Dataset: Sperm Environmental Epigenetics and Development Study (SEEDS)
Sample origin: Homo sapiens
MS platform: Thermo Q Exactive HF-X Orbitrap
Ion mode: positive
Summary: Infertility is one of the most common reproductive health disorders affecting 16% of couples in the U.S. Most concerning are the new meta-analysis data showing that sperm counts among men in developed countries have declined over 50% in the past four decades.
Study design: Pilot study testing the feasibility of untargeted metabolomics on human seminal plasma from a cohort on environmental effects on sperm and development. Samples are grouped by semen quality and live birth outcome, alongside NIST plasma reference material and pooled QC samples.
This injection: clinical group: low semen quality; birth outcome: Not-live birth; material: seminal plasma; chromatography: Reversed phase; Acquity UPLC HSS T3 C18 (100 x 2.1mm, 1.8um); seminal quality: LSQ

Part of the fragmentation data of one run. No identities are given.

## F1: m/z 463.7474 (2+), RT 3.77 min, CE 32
<pre>
85.0285 [170]
110.0712 [43]
173.0812 [89]
201.1235 [55]
232.1543 [1000]
233.1581 [76]
</pre>

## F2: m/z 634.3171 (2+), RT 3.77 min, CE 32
<pre>
102.0551 [86]
110.0715 [104]
129.1024 [260]
130.0501 [64]
140.0704 [27]
147.0767 [67]
186.1235 [51]
195.0858 [61]
217.0811 [29]
234.1081 [87]
240.1352 [52]
323.1823 [30]
419.2251 [59]
517.7678 [26]
556.2834 [71]
561.2830 [29]
625.3116 [34]
625.8049 [43]
634.3181 [1000]
694.3442 [30]
712.3585 [36]
849.4095 [24]
</pre>

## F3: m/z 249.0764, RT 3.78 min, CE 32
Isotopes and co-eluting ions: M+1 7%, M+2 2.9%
<pre>
203.0893 [8]
231.0657 [50]
249.0765 [1000]
</pre>

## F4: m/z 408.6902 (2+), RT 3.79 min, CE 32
<pre>
70.0655 [112]
72.0805 [234]
84.0445 [314]
84.0812 [436]
101.0707 [180]
102.0546 [151]
110.0590 [100]
114.0555 [128]
128.0703 [252]
129.1024 [1000]
239.1492 [103]
240.1346 [348]
243.0991 [313]
253.0843 [84]
262.1399 [234]
271.0918 [351]
277.1378 [98]
328.1171 [327]
363.1638 [153]
373.1709 [195]
408.6893 [522]
546.2834 [149]
</pre>

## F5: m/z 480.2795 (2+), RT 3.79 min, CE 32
<pre>
70.0648 [142]
84.0444 [94]
84.0807 [345]
88.0394 [107]
104.0525 [85]
110.0717 [337]
129.1024 [1000]
133.0619 [92]
186.1245 [118]
195.0618 [850]
222.1244 [87]
240.1330 [241]
253.0474 [432]
254.0493 [387]
254.1368 [979]
353.2156 [94]
419.2326 [101]
444.1132 [195]
471.2745 [163]
480.2824 [293]
490.2586 [220]
589.3232 [117]
</pre>

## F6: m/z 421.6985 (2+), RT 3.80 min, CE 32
<pre>
59.2526 [153]
74.0597 [245]
84.0435 [259]
84.0813 [860]
110.0718 [560]
120.0811 [230]
128.0708 [406]
129.1019 [431]
130.0865 [654]
138.3774 [164]
147.1139 [772]
171.1125 [430]
203.1027 [295]
213.1247 [382]
225.1225 [429]
230.1399 [208]
258.1352 [397]
273.1446 [235]
276.1428 [455]
291.1541 [1000]
698.9366 [205]
</pre>

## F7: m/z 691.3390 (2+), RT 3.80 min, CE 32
<pre>
98.8276 [22]
101.0710 [28]
110.0711 [113]
115.2165 [22]
129.1026 [89]
157.0995 [43]
183.1496 [31]
211.1478 [29]
216.0974 [50]
218.1515 [57]
258.1065 [20]
272.1560 [25]
570.2881 [24]
586.2715 [34]
634.7986 [165]
635.3019 [70]
646.8219 [60]
647.3094 [28]
682.3359 [43]
682.8365 [50]
691.3428 [1000]
1171.5535 [24]
</pre>

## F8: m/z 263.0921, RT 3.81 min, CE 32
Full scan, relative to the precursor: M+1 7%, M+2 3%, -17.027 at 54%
<pre>
116.0714 [5]
213.0556 [12]
231.0662 [104]
245.0804 [19]
263.0921 [1000]
</pre>

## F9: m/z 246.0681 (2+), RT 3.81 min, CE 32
<pre>
71.0494 [202]
133.0249 [250]
141.9844 [105]
142.0294 [121]
149.0265 [108]
150.9893 [100]
158.9785 [169]
159.0461 [78]
176.9911 [109]
184.0329 [84]
186.0110 [149]
189.0218 [70]
191.0738 [480]
198.0292 [259]
207.0344 [94]
219.0524 [1000]
219.5533 [196]
228.0575 [956]
228.5585 [183]
237.0625 [161]
265.0419 [724]
283.0525 [90]
</pre>

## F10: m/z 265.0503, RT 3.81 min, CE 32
<pre>
158.9786 [716]
176.9892 [1000]
191.0044 [79]
194.9999 [628]
202.0861 [71]
204.9843 [47]
209.0154 [62]
213.0107 [85]
222.9944 [61]
232.0076 [125]
247.0310 [820]
</pre>

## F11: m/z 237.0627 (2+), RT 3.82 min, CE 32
<pre>
71.0491 [124]
73.0468 [118]
107.0530 [97]
133.0247 [109]
142.0298 [80]
150.9899 [113]
186.0100 [101]
191.0738 [165]
192.9642 [85]
198.0289 [182]
204.9641 [120]
206.9806 [110]
207.0327 [162]
207.0697 [226]
219.0523 [651]
219.5538 [148]
222.9781 [188]
223.0639 [1000]
228.0580 [538]
228.5599 [112]
247.0314 [103]
265.0420 [295]
</pre>

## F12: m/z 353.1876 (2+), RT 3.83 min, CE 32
<pre>
70.0654 [79]
84.0811 [166]
88.0390 [205]
129.1028 [162]
130.0658 [316]
132.0816 [263]
143.0449 [271]
158.0874 [118]
159.0908 [203]
169.0767 [92]
187.0878 [108]
222.1259 [134]
241.1312 [81]
274.1177 [363]
276.1677 [332]
287.1628 [108]
295.6733 [302]
335.2085 [125]
344.1821 [121]
344.6801 [107]
353.1885 [1000]
404.2607 [578]
</pre>

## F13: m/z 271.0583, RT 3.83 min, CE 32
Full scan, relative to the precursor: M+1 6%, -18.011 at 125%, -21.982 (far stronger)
<pre>
164.9958 [115]
253.0479 [1000]
</pre>

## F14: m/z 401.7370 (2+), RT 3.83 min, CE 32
<pre>
72.0810 [52]
84.0444 [66]
84.0808 [463]
86.0965 [101]
102.0549 [60]
129.1024 [1000]
130.0865 [115]
147.1129 [101]
185.1653 [91]
186.1233 [80]
204.1342 [368]
222.1234 [75]
240.1344 [237]
315.1660 [191]
333.1768 [160]
335.2056 [76]
353.2170 [91]
392.7314 [742]
393.2333 [299]
401.7370 [272]
432.2451 [127]
545.3287 [173]
</pre>

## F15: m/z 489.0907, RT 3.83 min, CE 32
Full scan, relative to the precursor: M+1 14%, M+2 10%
<pre>
110.0720 [80]
192.9613 [60]
208.9536 [44]
238.9660 [142]
246.9029 [101]
252.9293 [160]
263.0037 [95]
263.0916 [64]
270.9385 [287]
281.0134 [1000]
294.9750 [310]
302.7810 [54]
308.9530 [44]
340.9820 [77]
365.0171 [955]
383.0285 [204]
426.0430 [52]
453.0683 [591]
471.0796 [355]
489.0913 [58]
</pre>

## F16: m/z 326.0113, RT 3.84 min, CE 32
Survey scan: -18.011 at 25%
<pre>
194.1038 [1000]
</pre>

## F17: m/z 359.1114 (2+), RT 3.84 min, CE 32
<pre>
55.1785 [82]
57.3532 [85]
71.0492 [130]
84.0451 [101]
84.5381 [88]
110.0721 [130]
132.9884 [170]
133.0248 [80]
163.0950 [87]
191.0744 [326]
219.0521 [429]
228.0576 [1000]
228.5576 [207]
237.0628 [912]
237.5636 [217]
246.0659 [453]
247.0310 [115]
249.0805 [119]
265.0435 [390]
340.9759 [433]
556.1966 [89]
682.8083 [115]
</pre>

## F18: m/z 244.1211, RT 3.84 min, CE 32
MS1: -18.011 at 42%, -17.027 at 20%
<pre>
71.0490 [136]
96.9947 [94]
133.0327 [53]
136.9023 [53]
149.0268 [51]
159.0482 [64]
183.9116 [59]
185.9079 [72]
187.9280 [43]
191.0737 [1000]
229.9287 [107]
230.0024 [121]
</pre>

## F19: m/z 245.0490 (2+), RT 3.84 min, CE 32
<pre>
70.0655 [382]
71.0490 [710]
84.0806 [515]
104.1069 [544]
112.1113 [403]
113.0347 [578]
129.1386 [453]
136.9035 [603]
164.8996 [982]
181.0971 [947]
183.9124 [1000]
191.0728 [871]
192.0768 [983]
193.9978 [513]
217.9534 [380]
218.8697 [467]
219.0544 [479]
220.8847 [491]
228.0568 [746]
230.9869 [595]
265.0382 [547]
281.0144 [798]
</pre>

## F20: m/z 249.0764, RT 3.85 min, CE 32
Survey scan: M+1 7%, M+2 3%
<pre>
109.9449 [6]
119.0473 [7]
231.0664 [47]
249.0766 [1000]
</pre>

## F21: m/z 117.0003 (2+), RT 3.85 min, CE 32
<pre>
71.9516 [46]
84.9598 [1000]
117.0000 [48]
</pre>

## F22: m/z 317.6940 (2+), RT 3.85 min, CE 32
<pre>
84.0810 [390]
110.0717 [109]
130.0869 [89]
156.0776 [93]
255.1784 [113]
263.1755 [91]
264.1848 [110]
272.1811 [141]
272.6820 [48]
277.1733 [64]
281.0141 [124]
286.1788 [336]
286.6776 [83]
294.6898 [77]
295.1835 [127]
295.6858 [39]
308.6898 [63]
317.6943 [1000]
332.2202 [66]
350.2330 [133]
479.3144 [65]
505.3038 [45]
</pre>

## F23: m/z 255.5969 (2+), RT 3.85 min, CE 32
<pre>
72.0809 [466]
84.0443 [232]
84.0812 [363]
105.9784 [206]
129.1028 [1000]
174.0205 [882]
183.9127 [179]
191.0737 [461]
192.0533 [451]
196.0667 [227]
196.9203 [174]
223.0640 [237]
225.0430 [287]
237.9656 [330]
240.1346 [248]
240.9677 [355]
247.0850 [228]
255.5967 [397]
257.1617 [480]
258.9777 [500]
272.0438 [586]
283.0143 [218]
</pre>

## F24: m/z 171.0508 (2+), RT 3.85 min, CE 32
<pre>
72.0444 [59]
78.9496 [46]
89.0710 [145]
108.9416 [45]
110.9568 [40]
114.9714 [55]
121.0062 [68]
124.0192 [69]
128.9867 [85]
133.0244 [324]
139.0048 [66]
142.0298 [148]
143.0011 [49]
155.0020 [58]
157.0180 [1000]
158.0172 [48]
</pre>

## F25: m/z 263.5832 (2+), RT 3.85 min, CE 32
<pre>
65.7685 [95]
65.7768 [72]
72.0808 [126]
84.0803 [62]
213.0575 [86]
231.0664 [1000]
232.0667 [128]
245.0826 [191]
</pre>

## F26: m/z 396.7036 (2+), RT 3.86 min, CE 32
<pre>
57.2573 [283]
70.7187 [303]
82.0270 [315]
90.2923 [328]
110.0712 [357]
129.1026 [378]
130.0656 [368]
143.0454 [453]
164.0827 [633]
188.9890 [376]
189.9873 [324]
196.0141 [337]
213.0237 [324]
216.3617 [335]
237.0594 [493]
238.0627 [755]
274.1202 [396]
388.5247 [290]
396.7051 [1000]
646.2901 [331]
</pre>

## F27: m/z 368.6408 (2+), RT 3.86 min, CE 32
<pre>
55.1471 [319]
72.0819 [351]
129.1030 [693]
140.0676 [782]
161.1326 [465]
265.0405 [1000]
326.4065 [426]
472.2370 [380]
</pre>

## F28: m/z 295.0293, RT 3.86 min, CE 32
<pre>
90.0457 [69]
182.9406 [162]
192.9620 [104]
207.0165 [188]
218.8704 [115]
225.0295 [231]
226.8925 [64]
236.8770 [93]
249.0637 [1000]
252.9595 [132]
259.1418 [131]
263.0034 [186]
264.9927 [112]
267.0743 [621]
281.0141 [435]
295.0272 [351]
</pre>

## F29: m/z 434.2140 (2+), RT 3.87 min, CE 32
<pre>
62.0719 [459]
70.0653 [434]
84.0810 [634]
110.0718 [490]
113.0722 [427]
201.1248 [542]
328.3441 [396]
392.1991 [1000]
407.2005 [606]
416.2036 [436]
</pre>

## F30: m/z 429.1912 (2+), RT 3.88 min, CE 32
<pre>
70.0652 [67]
86.0966 [273]
88.0393 [268]
110.0714 [366]
112.0869 [60]
132.1014 [67]
185.0557 [326]
203.0662 [153]
231.0633 [127]
269.1598 [43]
314.1637 [139]
314.6641 [48]
349.6489 [134]
359.1662 [46]
363.6440 [80]
371.6776 [117]
420.1793 [110]
420.6882 [49]
425.2659 [63]
429.1915 [1000]
540.2936 [49]
627.3161 [99]
</pre>
